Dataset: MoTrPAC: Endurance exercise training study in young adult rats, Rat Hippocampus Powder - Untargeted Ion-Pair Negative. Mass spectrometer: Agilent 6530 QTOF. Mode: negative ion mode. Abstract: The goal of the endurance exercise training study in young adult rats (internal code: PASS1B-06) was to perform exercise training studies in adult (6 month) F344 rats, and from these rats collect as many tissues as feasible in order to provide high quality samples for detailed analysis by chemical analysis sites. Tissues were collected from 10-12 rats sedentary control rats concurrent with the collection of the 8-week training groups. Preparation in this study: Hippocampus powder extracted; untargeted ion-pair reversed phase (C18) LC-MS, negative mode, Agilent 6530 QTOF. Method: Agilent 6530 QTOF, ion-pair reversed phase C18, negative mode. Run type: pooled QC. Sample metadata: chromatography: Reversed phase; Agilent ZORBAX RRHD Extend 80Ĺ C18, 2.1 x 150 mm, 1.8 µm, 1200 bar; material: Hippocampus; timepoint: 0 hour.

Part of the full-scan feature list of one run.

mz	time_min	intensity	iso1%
1138.054	14.38	1.9e3	-
1170.059	14.38	1.9e3	-
568.319	14.38	1.9e3	-
1156.068	14.38	1.7e3	-
982.027	14.38	1.7e3	-
1080.056	14.38	1.7e3	-
1183.054	14.38	1.7e3	-
1074.056	14.38	1.6e3	-
1044.046	14.38	1.6e3	-
1076.055	14.38	1.6e3	-
1004.037	14.38	1.6e3	-
1089.037	14.38	1.5e3	-
1056.052	14.38	1.3e3	-
996.039	14.38	1.3e3	-
775.015	14.38	1.3e3	-
956.035	14.38	1.1e3	65
992.039	14.38	1.1e3	-
962.046	14.38	1.1e3	-
895.027	14.38	6.0e2	-
1104.041	14.40	2.1e3	-
1072.047	14.40	1.7e3	-
1024.039	14.40	1.6e3	-
990.023	14.40	1.5e3	-
972.037	14.40	1.4e3	-
1109.033	14.40	1.4e3	-
940.033	14.40	1.4e3	-
1054.039	14.40	1.3e3	-
1111.026	14.40	1.2e3	-
921.018	14.40	9.9e2	-
546.265	14.40	8.3e2	-
905.018	14.40	6.7e2	-
912.996	14.40	6.1e2	-
1160.046	14.42	1.8e3	-
1127.018	14.42	1.6e3	-
1193.042	14.42	1.6e3	-
1121.030	14.42	1.5e3	-
1098.037	14.42	1.5e3	-
942.035	14.42	1.3e3	-
994.037	14.42	1.3e3	-
926.017	14.42	9.4e2	-
897.005	14.42	8.6e2	-
1061.998	14.43	2.2e3	-
1032.029	14.43	1.7e3	-
1071.022	14.43	1.4e3	-
977.998	14.43	1.4e3	-
1085.024	14.43	1.3e3	-
1079.023	14.43	1.3e3	-
928.020	14.43	1.2e3	-
1095.025	14.43	1.1e3	-
1011.010	14.43	1.1e3	-
1186.040	14.45	1.7e3	-
1180.039	14.45	1.7e3	-
1171.035	14.45	1.6e3	-
1030.021	14.45	1.5e3	-
1060.034	14.45	1.4e3	-
1101.028	14.45	1.4e3	-
1019.013	14.45	1.4e3	-
587.325	14.45	9.9e2	-
618.287	14.45	9.1e2	-
1188.174	14.45	8.2e2	-
963.032	14.45	8.1e2	-
1132.033	14.47	1.8e3	-
1194.043	14.47	1.6e3	-
1081.014	14.47	1.6e3	101
1070.035	14.47	1.6e3	-
1126.038	14.47	1.5e3	-
1167.030	14.47	1.5e3	107
1006.029	14.47	1.5e3	-
648.327	14.47	1.2e3	-
1018.021	14.47	1.2e3	-
1153.024	14.47	1.2e3	-
1009.027	14.47	1.1e3	-
1000.997	14.47	1.1e3	-
944.014	14.47	8.7e2	-
939.012	14.47	7.7e2	-
1128.032	14.48	1.9e3	68
1068.036	14.48	1.7e3	-
1176.042	14.48	1.6e3	-
918.008	14.48	1.5e3	-
1054.028	14.48	1.3e3	-
1000.028	14.48	1.2e3	-
1047.027	14.48	1.0e3	-
932.034	14.48	8.6e2	-
912.019	14.48	6.5e2	-
1148.044	14.50	1.9e3	-
1118.043	14.50	1.8e3	-
1080.038	14.50	1.7e3	-
1048.036	14.50	1.7e3	-
1108.044	14.50	1.6e3	-
1124.039	14.50	1.5e3	-
1198.056	14.50	1.5e3	-
1179.035	14.50	1.5e3	-
512.309	14.50	1.4e3	-
1086.060	14.50	1.4e3	-
1140.043	14.50	1.4e3	-
1174.056	14.50	1.4e3	-
1024.022	14.50	1.3e3	-
992.036	14.50	1.3e3	-
1013.026	14.50	1.2e3	-
1139.042	14.50	1.2e3	-
